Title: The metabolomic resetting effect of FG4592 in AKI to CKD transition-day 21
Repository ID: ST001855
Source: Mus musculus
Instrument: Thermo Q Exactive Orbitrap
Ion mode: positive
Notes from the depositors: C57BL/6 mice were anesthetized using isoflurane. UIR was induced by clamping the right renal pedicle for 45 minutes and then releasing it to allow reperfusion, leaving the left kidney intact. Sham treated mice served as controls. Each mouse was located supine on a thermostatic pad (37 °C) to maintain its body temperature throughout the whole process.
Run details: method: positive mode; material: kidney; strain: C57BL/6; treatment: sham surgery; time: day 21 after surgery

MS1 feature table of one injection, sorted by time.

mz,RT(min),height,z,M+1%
304.3,11.58,4.3e5,-,-
246.2,11.61,1.2e6,-,-
271.1,11.61,2.8e5,-,-
200.0,11.63,8.9e5,-,-
129.1,11.63,7.8e5,-,-
274.2,11.63,6.8e5,-,-
152.1,11.63,2.6e5,-,-
114.1,11.66,1.4e6,-,-
128.1,11.66,1.1e6,-,-
123.1,11.66,1.0e6,-,-
89.5,11.66,7.0e5,-,-
158.1,11.66,5.4e5,-,-
144.1,11.66,5.0e5,-,-
141.1,11.66,5.0e5,-,-
114.1,11.66,4.7e5,-,-
274.2,11.66,3.7e5,-,-
129.1,11.66,3.0e5,-,-
119.1,11.66,2.9e5,-,-
186.1,11.66,2.9e5,-,-
168.1,11.66,2.5e5,-,-
198.1,11.66,2.3e5,-,-
180.1,11.66,2.1e5,-,-
111.1,11.68,7.6e5,-,-
206.1,11.68,3.0e5,-,-
98.1,11.68,3.0e5,-,-
132.1,11.71,3.1e6,1,8
382.2,11.71,2.5e6,-,-
316.3,11.71,1.1e6,1,23
187.1,11.71,3.1e5,-,-
289.2,11.71,2.0e5,-,-
118.1,11.73,3.8e6,1,6
144.1,11.73,2.4e6,-,-
198.2,11.73,1.1e6,-,-
194.1,11.73,6.0e5,-,-
185.1,11.73,3.5e5,-,-
174.1,11.73,3.1e5,-,-
524.4,11.73,2.5e5,-,-
482.4,11.73,2.2e5,-,-
107.1,11.75,5.2e5,-,-
168.1,11.75,2.2e5,-,-
226.2,11.78,1.8e6,-,-
315.1,11.78,6.8e5,-,-
129.1,11.78,5.8e5,-,-
141.1,11.78,4.2e5,-,-
200.0,11.80,7.9e5,-,-
151.1,11.80,5.1e5,-,-
171.1,11.80,2.5e5,-,-
181.1,11.80,2.4e5,-,-
205.1,11.83,2.4e6,-,-
136.1,11.83,1.2e6,-,-
337.2,11.83,7.5e5,-,-
156.1,11.83,5.0e5,-,-
301.2,11.83,4.7e5,-,-
345.2,11.83,2.4e5,-,-
207.1,11.83,2.3e5,-,-
526.3,11.83,2.3e5,-,-
139.1,11.83,2.1e5,-,-
256.3,11.86,2.8e6,1,16
137.0,11.86,2.1e6,-,-
111.1,11.86,7.6e5,-,-
267.2,11.86,6.8e5,-,-
130.1,11.86,6.2e5,-,-
158.1,11.86,5.3e5,-,-
156.0,11.86,4.9e5,-,-
524.4,11.86,4.6e5,-,-
169.1,11.86,2.6e5,-,-
149.1,11.86,2.4e5,-,-
184.1,11.88,1.4e6,-,-
260.3,11.88,1.4e6,-,-
89.5,11.88,6.8e5,-,-
151.1,11.88,5.1e5,-,-
100.1,11.88,3.3e5,-,-
212.0,11.91,2.3e6,1,9
485.3,11.91,1.4e6,-,-
467.3,11.91,1.3e6,-,-
697.3,11.91,1.1e6,-,-
224.1,11.91,7.7e5,1,13
129.1,11.91,6.4e5,-,-
518.3,11.91,5.7e5,-,-
132.1,11.91,4.3e5,-,-
121.0,11.91,3.9e5,-,-
763.4,11.91,3.5e5,-,-
195.1,11.91,3.0e5,-,-
211.1,11.91,2.3e5,-,-
183.1,11.91,2.3e5,-,-
332.3,11.91,2.1e5,-,-
427.3,11.94,1.2e6,-,-
128.1,11.94,3.5e5,-,-
174.2,11.94,2.9e5,-,-
272.2,11.94,2.3e5,-,-
112.0,11.96,2.0e6,1,8
232.2,11.96,1.4e6,1,14
236.2,11.96,9.3e5,-,-
304.3,11.96,8.1e5,-,-
317.3,11.96,3.7e5,-,-
269.2,11.96,3.7e5,-,-
139.1,11.96,2.7e5,-,-
252.2,11.96,2.6e5,-,-
387.3,11.96,2.1e5,-,-
299.1,11.99,1.4e6,-,-
